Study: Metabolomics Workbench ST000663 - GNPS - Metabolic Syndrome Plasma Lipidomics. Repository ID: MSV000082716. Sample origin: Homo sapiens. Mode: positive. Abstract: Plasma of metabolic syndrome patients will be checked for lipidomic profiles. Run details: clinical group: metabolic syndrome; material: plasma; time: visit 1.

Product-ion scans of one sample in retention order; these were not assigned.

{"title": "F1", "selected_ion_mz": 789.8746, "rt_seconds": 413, "msms": [[184.0736, 100], [185.0763, 46], [186.0777, 34], [187.0809, 4], [787.0735, 8]]}

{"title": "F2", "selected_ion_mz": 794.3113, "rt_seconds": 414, "msms": [[184.0727, 100], [652.5352, 78], [653.5392, 21], [760.5803, 47], [782.5518, 10], [783.5693, 4], [783.5919, 4], [784.5876, 46], [784.6311, 8], [786.5992, 89], [787.5952, 15], [787.6257, 5], [788.6113, 10], [789.6252, 5]]}

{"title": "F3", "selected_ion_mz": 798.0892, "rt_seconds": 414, "msms": [[184.0729, 100], [185.0749, 12], [502.3338, 5], [608.5698, 4], [625.5101, 6], [749.5042, 9], [786.5938, 40], [787.6016, 25], [788.5948, 5], [789.6185, 6], [795.0555, 5], [798.0914, 6]]}

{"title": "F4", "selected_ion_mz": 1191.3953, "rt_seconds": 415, "msms": [[184.0729, 6], [786.5981, 100], [787.6006, 13], [808.5802, 8], [809.5822, 6], [810.5974, 51], [1191.3853, 8]]}

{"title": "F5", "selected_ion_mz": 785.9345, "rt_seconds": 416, "msms": [[184.0732, 100], [185.0760, 4]]}

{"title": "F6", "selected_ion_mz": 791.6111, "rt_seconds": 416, "msms": [[184.0726, 12], [185.0753, 6], [186.0776, 6], [186.1034, 1], [187.0808, 3], [188.0793, 1], [606.5549, 6], [777.6197, 1], [786.5713, 1], [786.5997, 1], [789.0788, 1], [789.6196, 2], [791.6156, 100]]}

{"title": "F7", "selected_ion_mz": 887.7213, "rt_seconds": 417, "msms": [[184.0729, 12], [786.5996, 100]]}

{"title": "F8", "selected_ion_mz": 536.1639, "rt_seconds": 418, "msms": [[147.0655, 14], [149.0463, 10], [221.0847, 7], [223.0625, 5], [265.0193, 7], [281.0519, 100], [299.0617, 25], [326.9662, 21], [341.0174, 15], [344.9743, 4], [415.0367, 31], [503.1078, 36], [519.1371, 31], [536.1647, 91]]}

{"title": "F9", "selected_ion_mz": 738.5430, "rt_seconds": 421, "msms": [[203.1781, 3], [280.2986, 3], [361.2719, 43], [378.2771, 22], [484.2846, 4], [597.5237, 12], [720.5327, 4], [738.5392, 100]]}

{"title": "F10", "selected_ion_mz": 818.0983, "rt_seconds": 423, "msms": [[184.0720, 100], [185.0753, 41], [186.0776, 26], [187.0812, 13], [187.0919, 6], [540.8734, 8], [636.5833, 7], [759.6106, 7], [787.5929, 10], [788.6014, 7], [800.5919, 8], [812.6347, 13], [813.6287, 10], [814.6240, 77]]}

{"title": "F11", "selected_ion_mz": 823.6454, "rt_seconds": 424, "msms": [[184.0726, 22], [185.0766, 3], [528.3413, 2], [651.5320, 3], [775.5225, 4], [812.6114, 29], [813.6170, 6], [814.6164, 8], [815.6249, 7], [816.6252, 3], [823.6351, 100]]}

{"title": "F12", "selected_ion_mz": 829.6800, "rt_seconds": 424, "msms": [[184.0727, 34], [812.6149, 55], [829.6755, 100]]}

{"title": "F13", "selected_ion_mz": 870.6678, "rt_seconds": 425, "msms": [[184.0723, 13], [812.6122, 100], [870.6609, 17]]}

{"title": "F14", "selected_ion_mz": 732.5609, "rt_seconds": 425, "msms": [[184.0729, 72], [591.5401, 100]]}

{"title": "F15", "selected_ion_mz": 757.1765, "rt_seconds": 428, "msms": [[184.0719, 100], [389.3248, 66], [615.5664, 14]]}

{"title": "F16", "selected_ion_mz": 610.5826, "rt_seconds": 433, "msms": [[265.2425, 8], [312.2575, 16], [337.2643, 6], [338.2951, 18], [339.2811, 15], [355.0633, 24], [574.4983, 29], [575.4948, 100], [610.5738, 24]]}

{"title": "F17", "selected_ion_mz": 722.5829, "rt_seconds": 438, "msms": [[579.5330, 11], [580.5386, 19], [581.5402, 100]]}

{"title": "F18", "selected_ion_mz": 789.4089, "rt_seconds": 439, "msms": [[184.0735, 100], [185.0760, 6]]}

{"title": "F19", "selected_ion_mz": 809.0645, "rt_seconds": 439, "msms": [[125.0012, 4], [184.0727, 64], [580.5377, 14], [624.5580, 5], [625.5703, 18], [721.5459, 11], [748.5553, 5], [749.5560, 20], [749.5778, 23], [785.6586, 5], [786.6036, 4], [787.6192, 5], [788.6135, 100], [789.6014, 21], [789.6490, 7], [791.6307, 6], [809.0762, 6]]}

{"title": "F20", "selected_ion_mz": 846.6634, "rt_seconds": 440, "msms": [[184.0733, 24], [788.6133, 100]]}

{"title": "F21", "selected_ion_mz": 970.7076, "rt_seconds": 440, "msms": [[262.2527, 8], [264.2674, 11], [610.5947, 16], [628.5992, 89], [646.6103, 14], [808.6555, 6], [810.5862, 8], [952.7053, 100], [970.7199, 88]]}

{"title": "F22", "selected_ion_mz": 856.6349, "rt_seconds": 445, "msms": [[184.0729, 15], [219.1750, 1], [791.5576, 1], [796.6320, 2], [796.6689, 1], [798.6379, 10], [814.6141, 2], [814.6388, 3], [856.6379, 100]]}

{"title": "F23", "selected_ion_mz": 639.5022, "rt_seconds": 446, "msms": [[454.1356, 2], [509.1743, 2], [510.1857, 10], [566.2625, 5], [622.3159, 40], [639.4974, 100]]}

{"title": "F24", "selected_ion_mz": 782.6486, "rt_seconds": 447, "msms": [[124.9986, 4], [184.0734, 88], [236.2372, 20], [584.5731, 11], [599.4978, 6], [602.5873, 35], [620.6011, 9], [640.5703, 5], [641.5737, 39], [764.6331, 100], [780.0468, 5], [782.6499, 24]]}

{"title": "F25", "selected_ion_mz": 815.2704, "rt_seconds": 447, "msms": [[125.0004, 4], [184.0737, 100]]}

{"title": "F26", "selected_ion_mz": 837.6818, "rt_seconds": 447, "msms": [[184.0737, 31], [653.5455, 2], [654.5476, 9], [778.5419, 10], [837.6735, 100]]}

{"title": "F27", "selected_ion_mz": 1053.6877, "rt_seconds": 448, "msms": [[211.1337, 3], [219.1740, 27], [582.3205, 19], [744.4301, 6], [752.4791, 4], [794.3803, 5], [800.4749, 24], [818.4656, 5], [822.4747, 8], [850.4559, 3], [906.5348, 5], [934.5737, 5], [944.5960, 3], [962.5807, 14], [980.6059, 6], [1018.6389, 71], [1036.6531, 19], [1053.6819, 100]]}

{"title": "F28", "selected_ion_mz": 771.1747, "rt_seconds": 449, "msms": [[184.0725, 100], [628.6080, 5], [629.6116, 27]]}

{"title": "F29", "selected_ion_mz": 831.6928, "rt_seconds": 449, "msms": [[184.0736, 27], [773.6465, 25], [831.6908, 100]]}

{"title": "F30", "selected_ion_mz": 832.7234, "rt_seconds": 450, "msms": [[184.0730, 100], [185.0757, 12], [649.5048, 9], [773.4985, 5], [773.5345, 7], [773.6526, 11], [774.6526, 97]]}

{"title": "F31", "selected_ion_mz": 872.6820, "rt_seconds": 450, "msms": [[184.0736, 14], [814.6272, 100]]}

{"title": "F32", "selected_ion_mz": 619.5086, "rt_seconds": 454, "msms": [[241.0837, 3], [269.1608, 1], [297.1477, 22], [299.1595, 3], [414.3508, 3], [507.3783, 6], [562.4280, 4], [563.4424, 23], [591.5200, 1], [619.5060, 100]]}

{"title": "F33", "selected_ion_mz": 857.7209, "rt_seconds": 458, "msms": [[184.0741, 19], [799.6696, 100], [857.7151, 25]]}

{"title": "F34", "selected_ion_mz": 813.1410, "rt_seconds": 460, "msms": [[184.0731, 100], [813.1478, 10]]}

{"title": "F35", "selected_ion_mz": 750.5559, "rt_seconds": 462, "msms": [[88.1124, 13], [184.0731, 4], [361.2676, 1], [609.5073, 2], [750.5579, 100]]}

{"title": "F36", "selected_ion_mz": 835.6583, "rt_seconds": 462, "msms": [[652.6003, 14], [776.5933, 28], [835.6636, 100]]}

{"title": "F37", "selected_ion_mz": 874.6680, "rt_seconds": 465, "msms": [[184.0730, 15], [787.6712, 7], [815.6876, 1], [816.6496, 17], [874.6636, 100]]}

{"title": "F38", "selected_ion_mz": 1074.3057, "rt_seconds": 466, "msms": [[281.0593, 3], [355.0558, 3], [355.0715, 11], [356.0695, 7], [357.0695, 5], [371.0995, 15], [372.0997, 6], [373.1016, 4], [429.0942, 5], [430.0876, 3], [445.1259, 3], [446.1215, 5], [447.1326, 3], [505.1057, 3], [743.2006, 3], [819.6657, 5], [1039.2712, 20], [1074.3040, 100]]}

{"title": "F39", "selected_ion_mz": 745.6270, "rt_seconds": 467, "msms": [[184.0756, 6], [264.2699, 6], [364.3561, 5], [586.5895, 28], [604.6005, 78], [727.6111, 16], [745.6171, 100]]}

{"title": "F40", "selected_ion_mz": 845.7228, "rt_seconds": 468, "msms": [[184.0735, 20], [787.6677, 100]]}

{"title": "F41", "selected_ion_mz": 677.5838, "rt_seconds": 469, "msms": [[59.0627, 100], [59.0717, 19], [59.0850, 7], [381.3294, 9], [550.6429, 23], [579.5511, 81]]}

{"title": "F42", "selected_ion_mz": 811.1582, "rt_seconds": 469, "msms": [[86.0968, 4], [184.0732, 95], [264.2634, 5], [383.3508, 4], [605.5972, 12], [626.5657, 5], [626.5992, 13], [627.5349, 4], [627.5827, 72], [627.6168, 9], [750.5712, 15], [751.5358, 6], [751.5798, 100], [751.6247, 11], [786.5638, 6], [786.6180, 18], [808.5778, 6], [811.1610, 6]]}

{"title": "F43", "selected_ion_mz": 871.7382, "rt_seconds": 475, "msms": [[184.0730, 19], [813.6811, 100], [871.7305, 13]]}

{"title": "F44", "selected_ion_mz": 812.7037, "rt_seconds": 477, "msms": [[125.0008, 5], [184.0729, 100], [185.0775, 4], [264.2704, 7], [265.2717, 8], [614.6077, 6], [631.6238, 4], [632.6218, 18], [640.5972, 10], [650.6303, 4], [753.5602, 6], [753.6013, 6], [764.5881, 30], [783.1145, 5], [794.6734, 66], [801.6805, 69], [810.0084, 4]]}

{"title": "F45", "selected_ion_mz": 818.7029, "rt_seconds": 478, "msms": [[184.0729, 100], [185.0760, 17], [186.0795, 10], [385.2769, 13], [656.6263, 5], [656.6572, 11], [760.5801, 94], [764.5939, 9], [776.5937, 14], [801.6848, 33], [813.6918, 30]]}

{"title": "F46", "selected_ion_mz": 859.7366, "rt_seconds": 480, "msms": [[184.0733, 18], [801.6804, 100], [859.7294, 36]]}

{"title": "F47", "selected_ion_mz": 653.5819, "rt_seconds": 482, "msms": [[59.0626, 39], [298.1550, 2], [337.2845, 2], [355.3181, 3], [356.2828, 3], [356.3207, 2], [408.3227, 2], [520.4407, 3], [576.5071, 4], [617.5015, 3], [618.5541, 8], [620.5125, 13], [635.6120, 2], [635.6217, 2], [653.5786, 100]]}

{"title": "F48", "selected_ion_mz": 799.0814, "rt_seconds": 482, "msms": [[149.0223, 18], [167.0337, 7], [184.0741, 31], [278.2831, 26], [279.1706, 4], [391.2824, 71], [439.3476, 7], [465.3374, 5], [465.3523, 30], [467.3780, 15], [493.3798, 22], [549.4924, 22], [600.5898, 16], [600.6211, 17], [618.6127, 65], [739.5757, 7], [763.6509, 5], [780.6634, 100]]}

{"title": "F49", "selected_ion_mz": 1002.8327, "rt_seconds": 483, "msms": [[149.0235, 12], [167.0343, 4], [279.1592, 8], [313.2750, 10], [339.2898, 11], [391.2838, 100], [577.5177, 66], [595.5262, 7], [612.5542, 48], [1002.8263, 19]]}

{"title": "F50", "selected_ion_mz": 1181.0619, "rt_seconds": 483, "msms": [[313.2788, 18], [339.2897, 14], [369.3503, 21], [370.3532, 6], [551.5021, 59], [569.4882, 6], [569.5225, 6], [577.5170, 100], [585.4968, 7], [586.5317, 33], [595.5334, 18], [604.5366, 13], [612.5534, 78], [617.4986, 13], [618.5299, 5], [659.6496, 6], [1145.7871, 6], [1181.0684, 17]]}

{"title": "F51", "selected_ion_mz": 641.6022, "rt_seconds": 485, "msms": [[339.2924, 28], [340.2944, 47], [341.2954, 48], [342.3012, 26], [603.5382, 8], [604.5390, 7], [605.5372, 9], [606.5425, 100], [624.5553, 14]]}

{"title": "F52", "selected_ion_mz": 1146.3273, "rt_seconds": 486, "msms": [[221.0837, 1], [281.0492, 3], [297.0833, 1], [341.0186, 4], [355.0692, 12], [371.1008, 13], [429.0891, 11], [445.1193, 12], [498.4182, 1], [503.1074, 4], [519.1384, 2], [577.1393, 2], [651.1471, 1], [835.6705, 3], [1095.2582, 3], [1111.2871, 11], [1142.6448, 1], [1146.3195, 100]]}

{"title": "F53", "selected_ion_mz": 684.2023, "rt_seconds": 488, "msms": [[147.0654, 1], [207.0317, 2], [221.0833, 6], [266.9973, 2], [281.0507, 4], [295.1045, 2], [341.0186, 22], [355.0693, 15], [359.0299, 3], [400.9839, 3], [429.0871, 34], [475.0031, 2], [684.2003, 100]]}

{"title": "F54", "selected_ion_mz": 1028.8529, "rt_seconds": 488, "msms": [[149.0236, 9], [279.1602, 7], [339.2892, 19], [341.3058, 4], [391.2838, 71], [603.5311, 100], [621.5435, 8], [638.5699, 81], [1028.8439, 15]]}

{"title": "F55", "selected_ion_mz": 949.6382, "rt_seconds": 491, "msms": [[199.0738, 11], [219.1729, 32], [255.1403, 10], [311.2028, 5], [820.4637, 12], [876.5432, 21], [889.5884, 3], [889.6332, 69], [949.6315, 100]]}

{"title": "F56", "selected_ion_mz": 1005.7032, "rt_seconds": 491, "msms": [[199.0768, 9], [219.1745, 36], [255.1366, 24], [306.2834, 17], [311.2032, 22], [367.2516, 13], [423.3221, 6], [764.4129, 12], [764.4497, 8], [820.4904, 32], [820.5192, 8], [876.5553, 58], [932.6124, 71], [988.6419, 5], [988.6760, 10], [988.7367, 14], [988.7724, 9], [1005.6926, 100]]}

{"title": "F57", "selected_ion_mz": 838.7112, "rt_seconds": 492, "msms": [[654.6144, 10], [655.6165, 48], [778.6110, 13], [779.6090, 100]]}

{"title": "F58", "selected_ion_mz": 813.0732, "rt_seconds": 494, "msms": [[184.0732, 100], [265.2663, 7], [278.2789, 16], [632.6030, 19], [632.6290, 13], [632.6624, 8], [650.6298, 8], [794.7020, 7]]}

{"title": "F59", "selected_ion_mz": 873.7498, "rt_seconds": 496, "msms": [[184.0731, 16], [815.6966, 100], [873.7502, 13]]}

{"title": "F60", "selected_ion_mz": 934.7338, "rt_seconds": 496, "msms": [[184.0726, 12], [816.7008, 16], [876.6779, 100], [934.7215, 28]]}

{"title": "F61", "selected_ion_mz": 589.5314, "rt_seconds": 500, "msms": [[59.0635, 19], [230.2066, 4], [258.2433, 4], [260.2491, 5], [369.3517, 53], [370.3562, 100], [427.3539, 8], [572.3178, 4], [572.4678, 8]]}

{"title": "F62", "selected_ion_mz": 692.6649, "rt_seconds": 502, "msms": [[59.0629, 14], [262.2556, 1], [319.2645, 1], [395.3166, 3], [407.3086, 1], [573.4608, 1], [573.4979, 1], [577.5269, 1], [616.5914, 3], [634.6109, 2], [657.5609, 5], [674.5342, 1], [674.6324, 1], [675.3638, 2], [675.5585, 2], [675.5994, 1], [692.6640, 100]]}

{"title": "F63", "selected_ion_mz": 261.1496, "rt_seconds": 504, "msms": [[54.9885, 8], [98.9776, 100], [99.9818, 41], [141.0089, 12], [141.0390, 12], [201.0262, 29]]}

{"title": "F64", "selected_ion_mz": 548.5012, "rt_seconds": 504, "msms": [[107.0508, 25], [149.0603, 52], [163.1141, 11], [167.0728, 13], [419.3484, 87], [468.3956, 18], [468.4172, 9], [475.4130, 100], [531.4035, 32], [531.4783, 10], [548.5011, 52]]}

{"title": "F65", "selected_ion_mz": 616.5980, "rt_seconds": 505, "msms": [[262.2522, 27], [313.2741, 23], [314.2767, 28], [315.2809, 16], [341.3014, 13], [342.3068, 26], [343.3092, 14], [579.5369, 4], [580.5272, 5], [581.5377, 100], [616.5923, 82]]}

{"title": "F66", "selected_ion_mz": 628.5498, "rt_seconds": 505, "msms": [[211.2085, 7], [297.0767, 3], [355.0661, 7], [355.2823, 60], [355.3374, 4], [371.0966, 8], [383.3148, 50], [411.3438, 15], [439.3726, 4], [467.4049, 11], [523.4693, 70], [593.5686, 6], [628.5469, 100]]}

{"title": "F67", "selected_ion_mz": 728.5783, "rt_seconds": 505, "msms": [[215.1805, 2], [227.1832, 2], [239.2355, 3], [262.2491, 2], [293.2230, 4], [311.2484, 1], [383.3138, 27], [455.3142, 16], [613.5276, 4], [623.4896, 13], [623.5180, 9], [663.4154, 2], [711.5494, 1], [728.5753, 100]]}

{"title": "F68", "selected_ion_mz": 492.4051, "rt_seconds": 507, "msms": [[102.1292, 100], [251.0545, 6], [307.1046, 11], [363.1668, 11], [363.1820, 5], [419.2270, 18], [432.8177, 5], [475.2891, 16], [492.4072, 6]]}

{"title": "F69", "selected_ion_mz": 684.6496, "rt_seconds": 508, "msms": [[88.1143, 9], [221.0788, 2], [264.2667, 5], [280.2674, 2], [282.2763, 3], [298.2688, 2], [300.2924, 2], [341.0250, 2], [368.3919, 2], [400.9855, 2], [429.0863, 6], [580.5418, 3], [605.5858, 3], [648.6228, 11], [648.6624, 3], [666.6417, 35], [667.2996, 3], [684.6461, 100]]}

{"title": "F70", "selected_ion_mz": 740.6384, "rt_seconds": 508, "msms": [[119.0269, 4], [184.0746, 2], [282.2761, 3], [350.3370, 13], [369.3521, 4], [439.3354, 3], [441.3701, 4], [453.3609, 3], [467.3714, 39], [551.5058, 26], [565.5111, 4], [579.5175, 3], [605.5998, 3], [680.5417, 6], [723.4485, 6], [740.6359, 100]]}

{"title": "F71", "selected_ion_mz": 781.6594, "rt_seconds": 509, "msms": [[306.2833, 25], [321.2114, 10], [323.2256, 4], [361.2785, 18], [404.3215, 8], [423.3304, 5], [564.4694, 6], [598.4938, 4], [661.5053, 28], [720.5787, 7], [721.5256, 65], [721.5762, 100], [722.4690, 5], [722.4934, 15], [764.5209, 21], [781.6593, 30]]}

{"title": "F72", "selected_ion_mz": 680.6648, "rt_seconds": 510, "msms": [[59.0630, 21], [263.2364, 3], [381.3000, 15], [383.3155, 31], [407.3146, 34], [409.3298, 12], [435.3453, 7], [495.2673, 8], [547.4663, 10], [551.3309, 8], [575.5007, 40], [603.5399, 4], [604.5995, 4], [607.3864, 11], [622.6066, 3], [662.6436, 3], [663.4489, 41], [680.6619, 100]]}

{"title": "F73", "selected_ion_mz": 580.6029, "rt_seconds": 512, "msms": [[268.2995, 43], [312.3230, 31], [562.5916, 66], [563.5338, 6], [580.5948, 100]]}

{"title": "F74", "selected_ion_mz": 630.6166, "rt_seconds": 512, "msms": [[252.2665, 4], [262.2555, 3], [264.2682, 52], [282.2794, 7], [612.6088, 11], [630.6148, 100]]}
